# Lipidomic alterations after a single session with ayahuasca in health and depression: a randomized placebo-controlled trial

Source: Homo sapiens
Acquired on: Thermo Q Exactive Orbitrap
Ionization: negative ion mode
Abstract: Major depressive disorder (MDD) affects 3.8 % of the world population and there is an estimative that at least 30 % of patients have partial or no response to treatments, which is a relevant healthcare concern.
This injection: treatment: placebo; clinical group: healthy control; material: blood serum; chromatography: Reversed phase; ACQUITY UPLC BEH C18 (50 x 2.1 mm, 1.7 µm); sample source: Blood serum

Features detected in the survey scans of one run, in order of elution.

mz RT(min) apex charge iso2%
775.614 9.17 6.9e5 1 -
639.265 9.17 6.7e5 - -
618.325 9.18 8.1e5 - -
585.331 9.18 5.6e5 - -
865.580 9.18 5.4e5 - -
509.352 9.25 5.3e5 - -
494.342 9.29 1.7e6 - -
864.576 9.29 1.0e6 - -
496.313 9.29 7.8e5 - -
146.966 9.73 8.4e6 - -
167.932 9.73 9.8e5 - -
643.555 9.97 7.3e5 1 -
670.575 9.98 1.1e6 1 12
667.600 9.99 2.8e6 1 12
582.378 10.03 1.4e6 1 -
840.577 10.04 1.5e6 1 16
585.330 10.09 5.5e5 1 -
669.296 10.12 1.3e6 1 27
507.354 10.13 1.9e7 1 7
317.037 10.13 1.8e6 1 16
549.525 10.13 6.1e5 - -
639.265 10.13 5.5e5 1 -
377.058 10.16 8.0e5 1 -
510.329 10.17 1.8e6 1 -
483.310 10.18 1.3e6 1 41
137.027 10.21 5.3e5 - -
367.358 10.22 7.4e5 - -
146.966 10.29 5.2e6 - -
353.014 10.29 7.9e5 - -
288.909 10.34 5.5e5 - -
310.902 10.35 2.2e6 - -
997.830 10.39 8.3e5 1 -
330.893 10.39 6.5e5 - -
154.947 10.41 4.2e6 - -
965.851 10.41 1.5e6 1 27
374.895 10.41 1.5e6 - -
390.914 10.41 5.6e5 - -
254.961 10.42 1.6e6 - -
434.861 10.42 7.5e5 - -
137.028 10.42 6.8e5 - -
238.990 10.42 5.8e5 - -
768.316 10.42 5.7e5 - -
453.289 10.42 5.3e5 - -
292.892 10.43 2.0e6 - -
941.807 10.43 6.0e5 1 -
643.356 10.43 5.1e5 - -
591.572 10.45 8.7e5 1 -
519.279 10.46 2.8e6 - -
801.265 10.46 1.2e6 1 82
741.298 10.46 1.1e6 - -
742.299 10.46 9.7e5 - -
743.295 10.46 8.7e5 1 -
765.287 10.46 7.5e5 1 37
292.946 10.46 6.2e5 - -
254.949 10.47 1.8e6 - -
633.327 10.47 8.5e5 1 -
675.292 10.47 7.8e5 1 -
318.996 10.47 6.8e5 - -
451.292 10.48 7.6e6 1 -
597.350 10.48 9.3e5 - -
412.896 10.48 8.5e5 - -
615.271 10.48 8.2e5 1 -
234.922 10.48 6.6e5 - -
370.869 10.48 6.1e5 - -
537.390 10.48 5.9e5 - -
229.038 10.48 5.9e5 - -
603.252 10.48 5.5e5 - -
405.286 10.49 2.9e6 - -
127.001 10.49 2.7e6 - -
314.928 10.49 2.1e6 - -
519.240 10.49 1.2e6 - -
220.179 10.49 7.9e5 - -
465.273 10.49 6.1e5 - -
543.230 10.49 5.4e5 - -
216.992 10.49 5.3e5 - -
392.906 10.49 5.1e5 - -
477.326 10.51 3.4e6 1 29
352.929 10.51 2.2e6 - -
657.372 10.51 1.9e6 1 -
208.935 10.51 1.9e6 - -
284.991 10.51 1.3e6 - -
270.926 10.51 9.5e5 - -
660.346 10.51 9.1e5 1 -
547.313 10.51 6.5e5 - -
544.287 10.51 6.0e5 - -
483.264 10.51 5.3e5 - -
537.347 10.52 1.1e8 1 13
441.263 10.52 1.6e7 - -
540.322 10.52 1.5e7 1 14
513.303 10.52 1.1e7 1 42
523.331 10.52 8.7e6 1 15
591.318 10.52 2.5e6 1 -
286.912 10.52 1.2e6 - -
217.039 10.52 8.6e5 - -
210.932 10.52 8.4e5 - -
561.288 10.52 6.5e5 - -
418.913 10.52 6.2e5 - -
121.944 10.52 4.9e5 - -
293.891 10.52 4.9e5 - -
232.979 10.53 8.5e5 - -
